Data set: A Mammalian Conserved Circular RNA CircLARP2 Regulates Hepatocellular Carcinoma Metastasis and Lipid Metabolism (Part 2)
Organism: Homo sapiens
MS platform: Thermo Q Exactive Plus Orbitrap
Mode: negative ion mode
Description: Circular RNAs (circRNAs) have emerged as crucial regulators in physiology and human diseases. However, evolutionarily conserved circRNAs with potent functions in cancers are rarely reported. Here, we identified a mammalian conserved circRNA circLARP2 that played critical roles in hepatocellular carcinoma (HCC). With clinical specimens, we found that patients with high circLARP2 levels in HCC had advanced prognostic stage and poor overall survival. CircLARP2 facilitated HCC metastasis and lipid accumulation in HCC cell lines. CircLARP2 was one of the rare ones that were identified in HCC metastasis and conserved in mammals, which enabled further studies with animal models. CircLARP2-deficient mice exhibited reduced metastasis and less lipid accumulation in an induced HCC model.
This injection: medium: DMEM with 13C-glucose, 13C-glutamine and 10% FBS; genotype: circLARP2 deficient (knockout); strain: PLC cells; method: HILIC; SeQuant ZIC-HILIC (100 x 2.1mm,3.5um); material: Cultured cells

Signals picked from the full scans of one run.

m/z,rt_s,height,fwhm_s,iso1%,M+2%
918.807,444,1.4e5,15,-,-
742.832,444,2.6e5,19,-,-
512.879,444,2.4e5,32,-,-
265.951,444,1.7e5,38,-,-
714.845,445,4.0e5,29,-,-
580.867,445,2.3e5,30,-,-
442.894,445,8.1e5,38,-,-
606.857,445,5.7e5,26,-,-
792.861,445,5.6e5,20,17,-
362.938,445,5.0e5,27,-,-
385.939,445,3.7e5,38,38,-
928.836,445,2.2e5,19,-,-
850.819,445,2.0e5,17,-,-
528.840,445,1.9e5,26,-,-
716.842,445,1.6e5,17,-,-
484.833,445,1.3e5,4,-,-
782.832,446,3.1e5,20,-,-
148.061,446,5.5e5,11,7,-
996.823,446,1.4e5,8,-,-
249.964,446,5.0e5,39,-,-
129.976,446,3.8e5,5,-,-
102.957,447,7.4e5,9,-,-
317.951,447,5.1e5,39,-,-
104.954,447,3.1e5,40,-,-
471.883,447,1.7e5,26,32,-
582.414,448,2.5e5,2,32,-
759.177,448,2.0e5,2,-,-
827.165,448,1.6e5,1,-,-
691.189,448,3.0e5,2,-,-
635.157,448,2.0e5,2,-,-
555.214,448,7.7e5,4,27,-
623.201,448,4.6e5,2,25,-
201.859,448,3.4e5,31,-,-
567.170,448,2.3e5,2,-,-
499.182,448,2.3e5,4,-,-
412.192,448,2.2e5,2,24,-
230.869,448,1.9e5,12,-,-
433.190,448,1.6e5,4,-,-
657.505,449,3.1e5,2,-,-
505.185,449,2.1e5,4,34,-
329.270,449,1.4e5,2,-,-
363.292,449,1.4e5,3,-,-
117.919,449,5.1e5,11,-,-
470.197,449,1.4e5,3,-,-
473.282,449,8.9e5,3,40,5
295.304,449,6.8e5,2,15,-
293.298,449,6.3e5,2,21,-
431.195,449,4.9e5,3,25,7
297.311,449,4.7e5,2,11,-
291.291,449,4.3e5,2,25,-
132.923,449,4.2e5,3,-,-
160.935,449,3.4e5,2,-,-
725.493,449,2.4e5,2,49,-
793.481,449,2.2e5,3,40,-
299.318,449,2.1e5,2,-,-
402.163,449,1.9e5,2,30,37
428.186,449,1.8e5,3,-,-
136.891,449,1.7e5,2,-,-
669.461,449,1.5e5,2,43,-
589.518,449,1.5e5,2,47,-
134.894,450,5.8e5,2,-,-
199.851,450,3.1e5,3,-,-
118.927,450,2.3e5,15,-,-
381.195,450,2.3e5,2,-,-
289.284,450,2.0e5,2,-,-
395.229,450,1.9e5,2,-,-
393.223,450,1.7e5,2,36,-
666.454,450,1.6e5,2,43,28
537.123,450,1.6e5,2,-,-
437.198,450,1.5e5,4,25,-
391.216,450,1.4e5,2,-,-
198.864,451,1.6e5,31,-,-
560.333,451,3.8e5,3,29,-
691.189,451,3.2e5,2,-,-
321.320,451,1.6e5,3,-,-
628.321,451,1.3e5,3,41,-
759.177,452,1.6e5,3,28,-
635.157,452,1.4e5,2,29,40
392.865,453,1.8e5,3,-,-
324.877,453,1.7e5,3,-,-
402.894,453,8.6e5,3,-,-
470.881,453,6.2e5,3,-,-
538.869,453,5.3e5,3,-,-
606.856,453,3.6e5,3,22,-
498.913,453,2.2e5,3,-,-
674.843,453,1.9e5,3,29,-
335.907,453,1.5e5,3,-,-
482.837,453,1.4e5,3,-,-
430.925,453,3.5e5,3,-,-
566.900,453,2.0e5,3,19,-
129.936,453,1.5e5,12,-,-
414.849,453,1.5e5,3,-,-
742.831,453,1.4e5,2,-,-
134.894,454,7.3e5,3,-,-
600.854,454,6.1e5,33,11,36
668.841,454,4.7e5,32,-,-
114.934,454,3.9e5,14,-,-
736.829,454,2.8e5,32,25,-
827.164,454,1.4e5,4,-,-
464.878,454,7.8e5,34,-,-
260.916,454,7.6e5,25,-,-
398.886,454,7.6e5,37,-,-
194.924,454,5.4e5,38,-,-
190.928,454,5.3e5,26,-,-
394.890,454,4.9e5,24,-,-
102.938,454,4.7e5,15,-,-
466.873,454,2.9e5,27,-,-
262.912,454,2.9e5,29,-,-
534.861,454,2.6e5,23,16,-
258.916,454,2.5e5,22,-,-
174.956,454,2.4e5,20,-,-
102.933,454,2.0e5,40,-,-
670.836,454,1.8e5,14,-,-
397.894,454,1.5e5,21,-,-
462.878,454,1.5e5,15,-,-
399.184,455,1.8e5,2,-,-
452.247,455,1.6e5,2,44,-
436.252,455,1.4e5,2,33,-
383.189,455,4.5e5,3,25,-
148.919,455,2.5e5,39,-,-
150.889,455,1.6e5,3,-,-
330.899,455,6.2e5,29,-,-
132.923,455,3.2e5,26,-,-
146.938,455,2.9e5,19,-,-
195.033,455,2.3e5,3,-,-
474.286,455,1.7e5,3,-,-
148.939,455,1.6e5,33,-,-
118.900,455,1.5e5,3,-,-
546.835,455,1.4e5,4,-,-
326.903,456,2.9e5,18,-,-
197.049,456,3.2e5,3,-,-
136.891,456,2.5e5,4,-,-
311.287,456,1.7e5,3,32,-
397.332,457,1.6e5,2,-,-
392.865,458,3.0e5,34,-,-
388.858,458,2.1e5,30,-,-
414.850,458,1.5e5,23,-,-
102.957,458,6.8e5,7,-,-
270.862,458,1.4e5,22,-,-
460.853,459,1.9e5,33,-,-
539.870,459,1.9e5,34,-,-
423.348,459,1.7e5,2,31,-
172.941,459,1.4e5,29,-,-
185.911,459,1.8e5,7,-,-
102.957,459,7.3e5,2,-,-
498.913,459,3.7e5,34,-,-
223.841,459,3.3e5,33,-,-
386.862,459,3.1e5,33,-,-
410.860,459,2.2e5,30,-,-
804.817,459,2.0e5,33,25,-
335.296,459,1.8e5,2,-,-
337.302,459,1.6e5,2,-,-
136.894,459,1.5e5,15,-,-
532.866,460,7.1e5,33,-,-
342.872,460,3.1e5,37,-,-
482.837,460,2.3e5,22,-,-
346.862,460,1.4e5,29,-,-
500.853,460,1.5e5,21,-,-
488.840,460,1.5e5,33,-,-
199.851,461,1.6e5,10,-,-
201.859,462,2.6e5,38,-,-
634.888,462,2.1e5,33,-,-
220.846,462,1.3e5,10,-,-
146.923,462,5.6e5,40,-,-
274.885,462,2.4e5,26,-,-
353.927,462,1.4e5,33,-,-
102.957,462,7.2e5,2,-,-
216.853,462,1.4e5,2,-,-
550.825,462,1.4e5,16,-,-
318.875,463,2.0e5,24,-,-
478.847,463,1.8e5,13,-,-
118.927,463,1.4e5,5,-,-
340.940,464,1.8e5,34,-,-
285.877,465,3.5e5,33,-,-
215.921,465,2.5e5,34,-,-
196.937,465,1.5e5,54,-,-
512.879,465,3.2e5,34,-,-
335.907,465,2.1e5,48,-,-
188.903,467,3.4e5,50,-,-
226.963,467,9.1e5,54,-,-
102.957,468,7.9e5,5,-,-
118.927,468,1.7e5,1,-,-
320.871,468,1.3e5,28,-,-
636.828,468,1.4e5,34,-,-
168.921,468,1.7e5,47,-,-
198.864,468,1.6e5,25,-,-
861.550,468,1.4e5,12,-,-
420.852,468,1.4e5,18,-,-
376.903,469,3.1e5,42,-,-
596.827,469,1.8e5,32,-,-
136.894,470,1.5e5,11,-,-
102.957,470,6.6e5,1,-,-
528.840,470,2.1e5,20,-,-
675.845,470,1.4e5,4,-,-
121.029,470,2.9e5,106,-,-
471.882,471,1.7e5,33,-,-
878.806,471,1.4e5,26,-,-
578.869,473,8.4e5,36,-,-
170.944,473,3.7e5,55,-,-
648.854,473,2.1e5,32,-,-
